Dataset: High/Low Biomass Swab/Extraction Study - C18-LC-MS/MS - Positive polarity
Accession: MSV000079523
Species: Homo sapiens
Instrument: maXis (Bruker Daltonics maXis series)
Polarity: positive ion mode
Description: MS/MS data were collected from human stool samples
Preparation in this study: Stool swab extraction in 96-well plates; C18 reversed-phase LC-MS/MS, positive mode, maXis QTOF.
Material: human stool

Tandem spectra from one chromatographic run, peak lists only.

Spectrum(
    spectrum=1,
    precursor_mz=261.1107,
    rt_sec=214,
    peaks={92.0277: 25, 94.0247: 16, 95.9469: 14, 105.0350: 14, 105.0840: 18, 107.0476: 22, 138.0823: 15, 143.1091: 16, 157.1383: 15, 167.0985: 14, 179.0634: 14, 189.1108: 22, 193.0988: 15, 193.1596: 15, 203.0705: 34, 204.0665: 19, 209.0901: 15, 220.1043: 23, 226.1059: 16, 227.1275: 28, 230.1004: 18, 232.0943: 18, 238.0536: 22, 241.1280: 16, 252.0957: 14, 255.0813: 19, 256.0825: 15, 261.1118: 100}
)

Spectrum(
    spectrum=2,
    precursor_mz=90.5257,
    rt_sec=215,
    peaks={79.0180: 100, 79.0677: 51, 79.0960: 27, 80.0360: 64, 88.0219: 65}
)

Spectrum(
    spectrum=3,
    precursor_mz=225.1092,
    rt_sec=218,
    peaks={97.9693: 18, 99.0051: 23, 100.0405: 17, 109.0250: 15, 109.1000: 20, 111.0776: 15, 113.0582: 22, 115.0413: 17, 117.0481: 19, 127.0774: 29, 133.1096: 15, 137.0982: 28, 139.0419: 17, 145.0604: 18, 151.1113: 24, 161.1034: 19, 165.0918: 23, 174.0415: 20, 179.1045: 21, 183.0710: 36, 191.1391: 17, 195.0845: 17, 197.1563: 20, 205.0875: 20, 209.1528: 25, 213.0821: 15, 215.0853: 21, 225.1129: 100}
)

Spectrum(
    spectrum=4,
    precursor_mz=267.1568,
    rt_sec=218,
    peaks={97.9929: 13, 103.0477: 11, 125.0932: 16, 127.0465: 17, 133.0999: 25, 149.0595: 12, 149.0942: 12, 149.1343: 12, 153.0579: 15, 155.0815: 12, 178.9996: 15, 183.0994: 12, 191.1449: 17, 192.1110: 13, 193.0593: 12, 194.0836: 13, 200.0479: 12, 204.0887: 12, 209.1181: 12, 209.1548: 29, 233.1588: 13, 233.1921: 15, 236.1098: 13, 239.0363: 13, 240.2551: 13, 249.1481: 30, 256.1462: 13, 267.1571: 100}
)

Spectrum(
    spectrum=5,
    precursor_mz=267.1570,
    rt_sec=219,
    peaks={87.0454: 13, 97.0661: 13, 99.0430: 13, 106.0665: 13, 117.0717: 13, 134.9532: 12, 137.0963: 16, 138.8473: 14, 141.0393: 13, 145.1034: 22, 149.0610: 12, 153.0258: 14, 186.1097: 26, 191.1064: 12, 192.0751: 20, 201.0924: 13, 207.1396: 17, 209.1545: 24, 218.0590: 15, 221.1053: 13, 222.0434: 15, 223.1410: 12, 226.1028: 16, 245.1114: 14, 249.1983: 15, 251.1999: 20, 253.0277: 13, 267.1576: 100}
)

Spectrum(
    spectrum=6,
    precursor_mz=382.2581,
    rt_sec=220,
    peaks={123.0411: 15, 151.1192: 8, 153.0849: 6, 178.1228: 10, 179.1348: 8, 180.0757: 9, 183.0924: 6, 194.1002: 7, 202.1002: 7, 209.1172: 10, 209.1590: 10, 211.1735: 18, 230.1478: 7, 235.8867: 6, 262.2194: 7, 282.0742: 9, 289.1307: 6, 290.2118: 41, 291.2121: 8, 297.1511: 6, 308.2267: 7, 309.2171: 6, 334.1815: 6, 347.1971: 9, 363.2058: 11, 364.2513: 7, 365.1896: 6, 382.2589: 100}
)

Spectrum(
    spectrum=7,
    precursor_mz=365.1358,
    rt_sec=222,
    peaks={132.0861: 6, 165.0888: 5, 180.0917: 5, 183.0991: 10, 191.1421: 6, 195.1029: 5, 207.1396: 6, 211.9169: 6, 219.9185: 5, 225.1124: 5, 235.1117: 5, 236.0629: 5, 243.0991: 5, 251.1211: 10, 252.1745: 5, 263.1266: 5, 265.1040: 5, 265.1882: 5, 278.1426: 6, 287.1355: 5, 291.8612: 5, 295.2199: 5, 307.1455: 8, 331.1925: 7, 363.1711: 11, 363.2151: 5, 363.2389: 9, 365.1361: 100}
)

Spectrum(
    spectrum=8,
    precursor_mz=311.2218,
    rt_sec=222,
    peaks={95.0881: 40, 119.0841: 61, 121.1038: 48, 130.9984: 45, 140.0729: 66, 155.1071: 84, 156.0336: 48, 165.1254: 41, 175.1478: 43, 184.0946: 66, 201.1629: 61, 205.1537: 47, 207.1368: 46, 211.1680: 100, 247.0714: 85, 248.1651: 55, 257.1908: 63, 259.0798: 45, 267.1711: 96, 267.9701: 45, 274.1533: 42, 275.1616: 68, 275.2506: 49, 292.2214: 72, 293.2147: 88, 294.2121: 64, 309.1679: 92, 311.2257: 69}
)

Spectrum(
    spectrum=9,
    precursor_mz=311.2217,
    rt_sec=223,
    peaks={105.0697: 46, 109.0965: 43, 111.0806: 59, 125.0971: 40, 127.0733: 38, 138.0986: 41, 147.1130: 100, 149.1354: 67, 153.0908: 44, 155.1062: 67, 182.1145: 56, 184.0730: 38, 187.1075: 40, 205.1044: 47, 209.1221: 45, 250.1598: 49, 256.0755: 54, 259.0901: 57, 271.0560: 53, 275.1994: 52, 285.0673: 39, 291.0839: 44, 292.1636: 41, 292.2271: 82, 293.2131: 90, 295.1768: 43, 295.2329: 41, 309.1695: 81}
)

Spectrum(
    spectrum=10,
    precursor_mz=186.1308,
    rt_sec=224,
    peaks={75.0263: 27, 84.9600: 25, 85.8641: 27, 100.9673: 24, 101.9646: 30, 105.0350: 26, 107.0537: 30, 127.0918: 28, 135.1172: 25, 137.0934: 27, 141.1267: 29, 144.9957: 32, 145.0388: 26, 145.1055: 27, 149.0954: 28, 150.8618: 29, 151.0035: 25, 155.0814: 25, 163.1123: 48, 165.0972: 24, 167.1113: 29, 173.0148: 31, 174.0850: 64, 176.0468: 30, 176.1566: 32, 179.1112: 31, 181.1525: 24, 186.1315: 100}
)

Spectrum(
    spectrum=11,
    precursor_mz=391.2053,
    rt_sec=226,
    peaks={96.0930: 18, 106.0337: 19, 111.0796: 20, 135.0779: 19, 155.0863: 20, 167.0715: 49, 184.0917: 22, 199.0282: 20, 201.0612: 25, 212.1078: 18, 218.0295: 20, 223.0814: 19, 225.1232: 21, 227.1259: 22, 231.1296: 21, 233.0805: 22, 233.1008: 18, 264.0948: 22, 294.0901: 18, 296.1154: 19, 305.1539: 20, 320.6588: 19, 361.1907: 18, 371.1310: 20, 382.7032: 19, 389.1865: 23, 389.2478: 78, 391.2065: 100}
)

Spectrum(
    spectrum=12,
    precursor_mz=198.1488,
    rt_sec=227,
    peaks={85.0291: 44, 86.0613: 19, 95.0842: 18, 105.0355: 21, 114.0921: 21, 120.9956: 17, 135.0849: 17, 136.1175: 17, 137.9702: 17, 150.0766: 18, 151.0671: 22, 156.1852: 17, 158.9629: 18, 165.0360: 21, 165.0692: 19, 168.0777: 19, 168.9463: 24, 169.0600: 23, 175.0738: 20, 176.1329: 26, 177.0577: 21, 177.0976: 22, 184.0272: 24, 186.0610: 20, 186.1024: 21, 186.1749: 21, 195.1042: 20, 198.1513: 100}
)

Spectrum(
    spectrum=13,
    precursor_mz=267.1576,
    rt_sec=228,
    peaks={101.0613: 15, 119.0875: 10, 125.0599: 11, 134.0724: 11, 135.0804: 10, 155.1063: 10, 156.1182: 12, 158.0544: 12, 171.1163: 10, 173.0567: 13, 173.1378: 12, 177.0921: 11, 183.0952: 10, 190.0734: 16, 191.1065: 11, 192.0793: 11, 197.1201: 12, 204.0780: 13, 205.1774: 11, 208.1260: 11, 221.1025: 11, 231.0264: 10, 231.1402: 14, 235.1027: 11, 244.1228: 11, 249.1137: 12, 258.1102: 10, 267.1555: 100}
)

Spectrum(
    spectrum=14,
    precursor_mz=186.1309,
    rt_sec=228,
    peaks={85.0276: 35, 93.0710: 19, 94.8633: 25, 97.9063: 19, 97.9929: 25, 99.0630: 22, 119.0853: 23, 126.0780: 21, 127.0917: 22, 139.1169: 18, 142.0589: 20, 144.9934: 19, 145.0134: 21, 145.1049: 21, 149.0967: 25, 153.0664: 28, 163.1144: 100, 163.9345: 27, 164.1102: 24, 167.1082: 38, 167.1423: 19, 169.0889: 26, 174.0311: 33, 174.0730: 23, 176.1225: 22, 181.0590: 18, 181.1247: 22, 186.1318: 35}
)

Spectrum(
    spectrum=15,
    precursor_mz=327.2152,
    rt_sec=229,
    peaks={95.0864: 61, 115.0093: 56, 121.0998: 61, 127.1115: 82, 155.1009: 52, 156.1070: 77, 159.0909: 52, 167.0395: 56, 167.1088: 88, 168.1024: 65, 175.1107: 53, 183.0965: 65, 206.1338: 52, 209.1518: 70, 211.2085: 52, 213.0913: 88, 221.0966: 89, 222.1236: 65, 231.1397: 69, 241.1034: 53, 254.1201: 65, 265.0977: 56, 279.0705: 56, 294.1871: 62, 308.2135: 55, 311.1868: 62, 325.1529: 100, 325.1995: 81}
)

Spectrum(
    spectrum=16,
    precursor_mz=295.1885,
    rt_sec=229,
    peaks={80.9028: 51, 84.0809: 52, 107.0463: 79, 121.1007: 52, 123.0425: 55, 129.0918: 54, 132.0451: 51, 133.0627: 50, 136.0781: 56, 153.0889: 52, 155.1070: 68, 160.9949: 50, 167.0704: 52, 174.0704: 52, 195.1015: 57, 204.0780: 57, 207.0575: 51, 208.1224: 56, 209.1152: 100, 211.0753: 83, 211.1825: 67, 217.0887: 81, 219.1733: 54, 237.0904: 65, 247.0859: 72, 276.1124: 60, 277.1824: 73, 295.1843: 60}
)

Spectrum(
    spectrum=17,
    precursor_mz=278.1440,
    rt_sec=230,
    peaks={95.0822: 43, 97.0622: 44, 105.0676: 73, 108.0434: 42, 117.0502: 48, 125.0553: 88, 149.0180: 53, 149.0626: 45, 151.1159: 42, 154.0803: 41, 154.9997: 43, 155.1055: 87, 163.0472: 49, 164.1458: 41, 183.1328: 41, 186.1396: 45, 194.1278: 43, 203.0594: 48, 203.0913: 70, 219.0819: 43, 221.1644: 41, 228.1133: 39, 229.0700: 100, 232.1791: 56, 243.1141: 41, 247.0855: 42, 254.1421: 46, 270.1061: 48}
)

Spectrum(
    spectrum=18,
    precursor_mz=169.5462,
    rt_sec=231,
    peaks={85.0610: 5, 91.0546: 26, 97.9910: 6, 102.0238: 5, 103.9296: 6, 104.9308: 20, 109.0690: 6, 120.0321: 7, 124.0504: 6, 125.0600: 5, 127.0691: 5, 140.0284: 12, 145.9551: 5, 147.9734: 11, 149.0386: 8, 151.1159: 10, 152.1125: 6, 157.0587: 7, 157.9721: 5, 158.0373: 59, 159.0359: 5, 160.0781: 9, 160.9724: 6, 161.1288: 7, 165.9878: 9, 166.9343: 7, 167.0436: 100, 168.0416: 17}
)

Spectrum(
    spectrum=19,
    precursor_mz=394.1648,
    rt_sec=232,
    peaks={91.0509: 12, 112.0858: 9, 147.1007: 11, 147.1248: 9, 163.1008: 10, 166.1210: 9, 171.0853: 8, 195.0994: 100, 196.1051: 10, 200.0731: 15, 213.1665: 10, 214.1052: 8, 216.9774: 11, 221.1530: 11, 222.0546: 19, 230.1240: 8, 247.0893: 12, 250.0546: 9, 275.2019: 11, 281.0005: 12, 297.1304: 8, 307.0991: 10, 308.1732: 9, 326.7836: 9, 343.2417: 8, 379.1557: 8, 392.2079: 10, 392.2583: 11}
)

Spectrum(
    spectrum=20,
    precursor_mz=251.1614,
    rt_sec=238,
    peaks={83.0503: 13, 91.0546: 23, 99.0823: 12, 113.0603: 22, 114.0943: 13, 143.1082: 13, 147.0788: 13, 148.0763: 12, 150.0498: 16, 158.1293: 13, 163.0777: 14, 167.0780: 13, 175.1159: 19, 179.0368: 13, 189.0889: 12, 190.7905: 14, 204.0978: 12, 219.0967: 14, 221.0965: 14, 224.0389: 17, 229.0542: 19, 229.0765: 17, 229.1144: 19, 231.0929: 15, 238.0528: 15, 238.0792: 23, 244.1941: 15, 251.1625: 100}
)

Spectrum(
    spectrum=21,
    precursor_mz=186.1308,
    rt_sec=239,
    peaks={83.0848: 14, 96.0366: 13, 103.0557: 13, 109.0315: 18, 109.1000: 14, 110.1012: 16, 111.0755: 14, 125.0954: 14, 125.9871: 13, 127.0953: 21, 135.0410: 19, 137.0958: 14, 143.9906: 16, 145.0149: 14, 145.1035: 80, 151.0622: 13, 156.0064: 14, 162.9838: 17, 163.1142: 100, 164.0541: 14, 164.1144: 20, 167.0462: 30, 167.0702: 15, 170.0957: 15, 173.0436: 16, 180.0544: 14, 181.1259: 27, 186.1299: 21}
)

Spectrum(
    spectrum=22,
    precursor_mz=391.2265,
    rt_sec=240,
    peaks={111.0822: 30, 123.0778: 16, 129.0918: 15, 157.0876: 21, 169.0860: 12, 171.1006: 15, 175.0961: 16, 190.0949: 13, 195.0887: 13, 199.0032: 14, 213.1129: 16, 217.1435: 39, 220.1457: 13, 229.1085: 12, 231.1246: 46, 231.1685: 14, 245.1402: 34, 262.1179: 33, 298.0897: 14, 307.1441: 12, 330.1126: 13, 342.0710: 14, 355.2173: 35, 355.2683: 12, 372.0825: 16, 373.2197: 100, 374.2307: 22, 389.1929: 20}
)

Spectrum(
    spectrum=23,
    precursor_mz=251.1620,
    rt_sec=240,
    peaks={74.9213: 18, 97.0289: 18, 122.0697: 14, 127.0712: 18, 128.0502: 15, 139.0443: 15, 163.1133: 14, 167.0677: 13, 183.0683: 14, 189.1241: 16, 192.0890: 17, 193.1099: 14, 202.8472: 18, 205.1815: 13, 206.1538: 14, 213.0415: 14, 214.1224: 16, 222.1147: 14, 228.0834: 16, 231.0894: 16, 232.0853: 14, 232.1187: 19, 235.1527: 19, 235.1759: 15, 238.0599: 13, 239.0210: 17, 239.1102: 15, 251.1615: 100}
)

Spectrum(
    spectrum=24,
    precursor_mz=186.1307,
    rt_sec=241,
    peaks={85.0646: 9, 89.0444: 11, 95.0184: 11, 95.0494: 11, 97.9890: 10, 100.0585: 11, 105.0290: 12, 109.0627: 10, 113.0991: 12, 116.0308: 11, 119.9526: 11, 123.1198: 12, 127.0939: 32, 128.0953: 10, 139.1100: 10, 143.9934: 11, 144.0780: 9, 145.1024: 34, 145.1183: 13, 153.0580: 12, 155.9717: 9, 159.0032: 10, 163.1141: 100, 165.0719: 9, 167.1405: 10, 168.1102: 16, 170.0880: 10, 181.1262: 11}
)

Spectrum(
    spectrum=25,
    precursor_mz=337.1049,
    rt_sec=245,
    peaks={86.0964: 9, 107.0834: 10, 124.1234: 9, 125.0621: 11, 135.0943: 10, 163.0756: 14, 164.0873: 8, 177.0896: 8, 191.0983: 8, 193.0878: 8, 198.0703: 8, 205.0876: 10, 207.0712: 8, 208.0967: 10, 216.1112: 9, 219.1097: 8, 225.1116: 8, 226.1060: 10, 227.1296: 10, 230.0876: 9, 232.0914: 9, 247.1141: 9, 268.1201: 8, 296.1022: 10, 311.0618: 10, 313.1093: 10, 335.1838: 23, 337.1072: 100}
)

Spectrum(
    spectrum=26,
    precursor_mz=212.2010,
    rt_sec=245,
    peaks={81.0317: 11, 85.0994: 12, 101.0593: 19, 105.0325: 10, 106.0400: 12, 111.0840: 11, 133.1031: 13, 135.1158: 20, 137.9983: 12, 149.0584: 44, 149.0822: 13, 150.0667: 13, 155.1440: 25, 157.0786: 12, 160.9902: 12, 163.0473: 11, 163.0727: 13, 168.2081: 12, 170.0543: 11, 171.0955: 11, 175.1494: 11, 191.0581: 10, 192.8503: 12, 193.0781: 13, 193.1575: 10, 197.0838: 10, 200.1098: 13, 212.2024: 100}
)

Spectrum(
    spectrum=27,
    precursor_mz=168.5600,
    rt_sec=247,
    peaks={77.0548: 8, 85.0280: 9, 98.9538: 13, 105.0339: 100, 105.0637: 9, 106.0387: 10, 112.9716: 10, 112.9898: 18, 115.0074: 30, 127.0780: 13, 131.0874: 11, 133.0155: 8, 133.0546: 9, 135.0781: 10, 139.0420: 10, 139.1170: 12, 145.0629: 8, 151.0274: 14, 151.1039: 11, 152.0781: 9, 157.0490: 38, 158.0370: 12, 159.9120: 12, 166.0589: 36}
)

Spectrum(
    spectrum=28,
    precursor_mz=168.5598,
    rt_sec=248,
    peaks={75.9696: 13, 81.0693: 11, 92.0247: 9, 95.0494: 13, 96.9976: 11, 103.8688: 13, 104.9353: 13, 105.0338: 100, 106.0331: 10, 108.0849: 12, 112.9906: 14, 115.0061: 14, 117.0073: 14, 123.9661: 13, 124.0791: 13, 130.0332: 11, 131.0054: 14, 133.0190: 27, 133.1013: 12, 138.0123: 10, 148.0425: 12, 157.0163: 18, 157.0529: 57, 158.0169: 14, 158.0444: 10, 162.0030: 10, 165.0591: 13, 166.0556: 59}
)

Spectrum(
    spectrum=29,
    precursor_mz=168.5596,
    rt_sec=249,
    peaks={97.0016: 7, 105.0341: 100, 106.0358: 14, 112.9894: 12, 113.9988: 8, 115.0083: 17, 131.0025: 19, 133.0139: 20, 141.1316: 7, 142.1325: 10, 148.0450: 16, 149.9716: 9, 151.0966: 8, 152.0316: 9, 153.0310: 12, 157.0517: 45, 159.0734: 11, 160.0529: 10, 165.0796: 9, 165.9800: 7, 166.0621: 20, 167.0396: 16}
)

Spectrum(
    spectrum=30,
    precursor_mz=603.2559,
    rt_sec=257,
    peaks={121.0984: 5, 133.0912: 4, 153.1267: 4, 261.1103: 30, 262.1135: 7, 277.0844: 4, 283.1303: 4, 293.2071: 4, 312.1608: 4, 321.6602: 4, 333.1801: 6, 364.1770: 4, 365.1359: 100, 365.1891: 7, 366.1391: 34, 367.1423: 5, 367.1808: 4, 367.2108: 8, 369.1973: 9, 387.2068: 6, 435.7202: 4, 464.7493: 4, 474.2483: 4, 487.2141: 4, 496.2235: 5, 508.1550: 4, 551.3626: 5, 587.3414: 4}
)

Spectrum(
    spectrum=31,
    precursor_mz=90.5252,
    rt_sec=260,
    peaks={79.5246: 71, 88.0236: 100, 88.5208: 47}
)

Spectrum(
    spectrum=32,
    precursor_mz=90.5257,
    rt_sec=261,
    peaks={79.0997: 9, 79.5193: 44, 88.0230: 100, 88.1956: 12, 88.2609: 10}
)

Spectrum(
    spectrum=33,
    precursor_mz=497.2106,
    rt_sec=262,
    peaks={125.0978: 15, 164.1433: 5, 169.1014: 7, 175.1081: 6, 194.1263: 8, 221.1546: 5, 228.1194: 5, 239.1593: 6, 259.0945: 77, 260.0992: 15, 261.1097: 100, 262.1115: 13, 267.1605: 6, 293.1773: 6, 293.2046: 5, 305.1772: 6, 314.1805: 6, 317.1347: 8, 374.2216: 6, 377.1596: 12, 377.2276: 5, 437.1801: 6, 471.1856: 5, 481.2898: 5, 495.2514: 11, 495.2876: 7, 495.3174: 8, 497.2041: 19}
)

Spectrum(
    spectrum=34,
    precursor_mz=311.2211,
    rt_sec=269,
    peaks={81.0674: 45, 94.0710: 35, 95.0861: 35, 99.0435: 31, 104.1140: 27, 121.1045: 41, 123.0777: 22, 124.1078: 24, 155.1087: 35, 167.1345: 25, 170.1216: 24, 185.1151: 26, 189.1299: 24, 192.0641: 23, 223.1339: 25, 233.1981: 24, 233.2255: 25, 261.2658: 24, 274.1806: 27, 275.2030: 46, 277.2142: 29, 291.2027: 34, 292.1891: 34, 292.2288: 24, 293.1796: 29, 293.2129: 100, 295.2303: 29, 311.2166: 61}
)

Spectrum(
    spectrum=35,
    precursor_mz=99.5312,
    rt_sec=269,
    peaks={79.0201: 68, 87.0083: 100, 88.0219: 41}
)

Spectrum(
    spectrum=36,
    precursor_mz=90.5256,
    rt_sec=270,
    peaks={79.0235: 29, 88.0228: 100, 88.1806: 15, 88.5264: 32}
)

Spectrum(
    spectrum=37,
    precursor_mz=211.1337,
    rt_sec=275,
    peaks={83.0867: 23, 93.0677: 20, 100.0804: 19, 105.0321: 44, 105.0657: 19, 109.1022: 23, 120.0834: 21, 121.0942: 18, 125.1000: 21, 125.9933: 20, 143.9993: 21, 149.0586: 33, 149.1429: 21, 151.1088: 20, 160.0554: 22, 170.0751: 21, 175.1462: 18, 179.0751: 40, 188.0753: 19, 191.0764: 23, 192.1387: 23, 193.1253: 41, 194.1253: 19, 201.1011: 18, 202.0891: 25, 209.0673: 22, 209.0932: 20, 211.1306: 100}
)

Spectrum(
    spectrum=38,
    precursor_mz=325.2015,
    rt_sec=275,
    peaks={89.0566: 48, 101.0594: 49, 143.0727: 56, 149.0977: 50, 151.1221: 53, 154.1233: 74, 155.1050: 62, 163.1210: 47, 175.0767: 47, 177.0711: 49, 179.1115: 53, 191.1160: 48, 205.1275: 56, 205.2443: 47, 211.0758: 51, 223.1264: 60, 226.2198: 50, 229.0936: 58, 280.3076: 66, 280.3509: 48, 289.1768: 79, 290.2268: 50, 306.2079: 74, 307.1970: 71, 307.2135: 51, 322.0423: 48, 323.1911: 100, 325.1984: 89}
)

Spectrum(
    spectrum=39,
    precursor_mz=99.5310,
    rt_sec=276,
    peaks={80.9244: 10, 82.0136: 100, 97.0290: 98}
)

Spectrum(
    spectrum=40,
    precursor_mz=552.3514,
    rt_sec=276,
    peaks={137.0967: 8, 143.1107: 6, 161.0949: 6, 161.1344: 6, 167.0730: 7, 203.1419: 6, 220.8662: 6, 245.1386: 10, 255.0911: 8, 290.2104: 23, 292.2164: 9, 295.1862: 7, 299.1928: 7, 299.2478: 9, 301.1528: 7, 307.1512: 8, 350.6890: 6, 352.1873: 9, 364.2531: 6, 365.1290: 7, 382.2592: 11, 433.7103: 7, 509.6133: 7, 533.3057: 6, 537.3345: 10, 549.3660: 23, 550.3775: 15, 552.3508: 100}
)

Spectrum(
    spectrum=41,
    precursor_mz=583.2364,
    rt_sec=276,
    peaks={94.0268: 13, 143.0839: 16, 181.1260: 10, 186.1453: 13, 193.0879: 11, 195.0878: 10, 201.1357: 13, 209.0932: 11, 248.0965: 10, 249.2283: 11, 267.1574: 14, 294.1486: 10, 343.1472: 24, 349.1990: 11, 379.2601: 10, 388.2156: 12, 398.6977: 11, 403.1656: 10, 408.2542: 10, 443.2037: 12, 463.1919: 22, 523.2172: 35, 524.2125: 16, 525.2208: 12, 535.2229: 10, 580.3522: 34, 581.3633: 34, 583.2346: 100}
)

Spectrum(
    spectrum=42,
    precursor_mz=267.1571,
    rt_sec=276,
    peaks={95.0862: 16, 107.0889: 14, 111.0840: 15, 121.0679: 14, 125.0800: 15, 142.0472: 17, 143.1107: 23, 162.1272: 16, 163.0717: 33, 169.0861: 15, 180.0813: 18, 185.0862: 20, 186.1073: 18, 190.0143: 16, 192.0616: 15, 219.0998: 16, 221.0819: 17, 234.0797: 16, 234.1040: 18, 238.7661: 16, 239.1257: 15, 247.1048: 24, 248.1028: 22, 249.1296: 25, 249.1493: 19, 251.2002: 16, 251.2317: 18, 267.1560: 100}
)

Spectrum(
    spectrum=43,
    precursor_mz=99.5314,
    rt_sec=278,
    peaks={88.0240: 100, 97.0310: 50, 97.8907: 9}
)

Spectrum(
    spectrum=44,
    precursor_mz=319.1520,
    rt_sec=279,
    peaks={99.0824: 15, 137.1355: 15, 141.0867: 19, 143.0846: 16, 151.0355: 17, 157.0862: 17, 167.0833: 19, 175.1319: 22, 207.0512: 24, 208.1111: 20, 209.1190: 20, 223.0106: 21, 225.1190: 26, 229.1568: 15, 240.0828: 20, 241.0898: 18, 247.1267: 17, 267.1087: 18, 277.1344: 28, 290.1692: 19, 292.1572: 16, 299.1687: 18, 300.7251: 16, 301.1526: 16, 304.2209: 17, 311.1259: 17, 317.2101: 15, 319.1512: 100}
)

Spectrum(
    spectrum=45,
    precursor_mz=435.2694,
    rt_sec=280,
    peaks={83.0485: 4, 90.9767: 5, 91.0564: 4, 110.9874: 4, 113.0602: 4, 175.1447: 4, 215.0891: 5, 220.1071: 5, 225.0845: 4, 227.1347: 8, 245.1051: 4, 245.1350: 10, 253.1383: 5, 262.1180: 5, 268.9016: 4, 287.6848: 5, 288.1166: 5, 328.2005: 5, 335.1270: 4, 341.2108: 5, 355.1442: 5, 370.2129: 9, 378.2165: 4, 397.2295: 5, 417.2627: 6, 433.2123: 6, 433.2458: 20, 435.2703: 100}
)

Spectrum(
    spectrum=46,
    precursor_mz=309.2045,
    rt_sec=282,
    peaks={99.0459: 45, 117.0722: 43, 119.0852: 57, 139.1473: 41, 147.0788: 43, 159.1234: 41, 163.1132: 44, 171.1006: 42, 171.1178: 52, 173.0966: 49, 175.1130: 47, 178.0882: 40, 182.0554: 46, 201.1657: 39, 211.1015: 44, 217.1293: 44, 221.0698: 41, 233.0068: 41, 247.2107: 40, 255.1097: 40, 265.1601: 41, 271.1331: 44, 273.1436: 46, 291.1937: 54, 291.2221: 46, 293.2066: 100, 297.9933: 39, 307.1897: 76}
)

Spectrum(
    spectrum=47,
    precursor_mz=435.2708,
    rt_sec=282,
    peaks={76.0926: 6, 86.1166: 5, 107.0846: 5, 111.0776: 10, 118.0634: 5, 133.0567: 6, 164.0872: 5, 175.1159: 5, 179.1116: 5, 193.1180: 5, 209.0785: 5, 227.1316: 8, 236.1341: 8, 237.1097: 6, 239.1223: 5, 243.0520: 6, 263.0717: 5, 285.1948: 5, 287.1287: 6, 318.1823: 6, 323.0952: 6, 327.9053: 5, 362.2800: 6, 401.2419: 5, 416.2309: 7, 419.2738: 6, 433.2523: 18, 435.2710: 100}
)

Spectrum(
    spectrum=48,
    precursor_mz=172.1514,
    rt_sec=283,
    peaks={95.9140: 8, 99.0805: 4, 108.0932: 7, 109.1022: 7, 111.8755: 9, 112.0753: 10, 114.0898: 24, 115.0774: 18, 122.0863: 16, 127.1117: 8, 128.1058: 33, 129.1068: 11, 129.1664: 4, 140.1155: 9, 142.1228: 14, 148.0354: 8, 150.0122: 6, 152.9597: 4, 153.1270: 7, 154.1225: 7, 155.1102: 9, 156.1409: 14, 161.9956: 6, 168.1403: 8, 170.1546: 5, 172.1511: 100}
)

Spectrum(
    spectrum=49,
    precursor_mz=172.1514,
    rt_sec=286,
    peaks={78.9017: 29, 87.0454: 19, 98.9755: 17, 101.0612: 19, 104.0106: 17, 105.0310: 16, 113.1334: 16, 114.0909: 35, 123.0271: 19, 124.0480: 21, 125.0941: 21, 128.1050: 35, 132.0039: 19, 140.0423: 18, 142.1236: 28, 142.1394: 16, 143.9943: 16, 147.0306: 21, 151.0695: 18, 153.1246: 21, 154.1204: 17, 159.0657: 24, 162.9965: 17, 163.0878: 20, 166.0925: 20, 168.0636: 21, 168.1358: 16, 172.1512: 100}
)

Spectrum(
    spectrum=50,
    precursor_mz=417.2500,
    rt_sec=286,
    peaks={99.0447: 23, 123.0800: 25, 125.0958: 40, 133.1049: 35, 160.0678: 27, 169.1221: 49, 181.0215: 24, 207.0968: 27, 210.1189: 27, 211.1333: 24, 213.1111: 26, 226.2228: 24, 227.1269: 100, 228.1288: 35, 240.2304: 28, 245.1336: 26, 255.1479: 24, 277.1473: 29, 277.7798: 24, 278.2108: 25, 331.2115: 26, 336.1398: 26, 382.2797: 24, 399.2391: 62, 400.2386: 32, 410.2165: 23, 415.2453: 26, 417.2478: 35}
)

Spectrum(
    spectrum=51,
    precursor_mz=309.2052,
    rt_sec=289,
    peaks={99.0823: 41, 109.1032: 35, 111.0804: 39, 117.0718: 34, 133.1156: 32, 135.1243: 33, 139.1146: 32, 141.0890: 32, 143.1035: 36, 152.0364: 32, 159.2088: 37, 163.1117: 33, 164.1077: 38, 178.9038: 32, 189.1126: 45, 204.0836: 39, 217.0423: 32, 219.0997: 35, 228.1014: 34, 238.0752: 36, 246.2366: 35, 282.1732: 41, 291.1951: 79, 292.1910: 57, 293.2117: 40, 306.1484: 38, 307.1466: 45, 309.2022: 100}
)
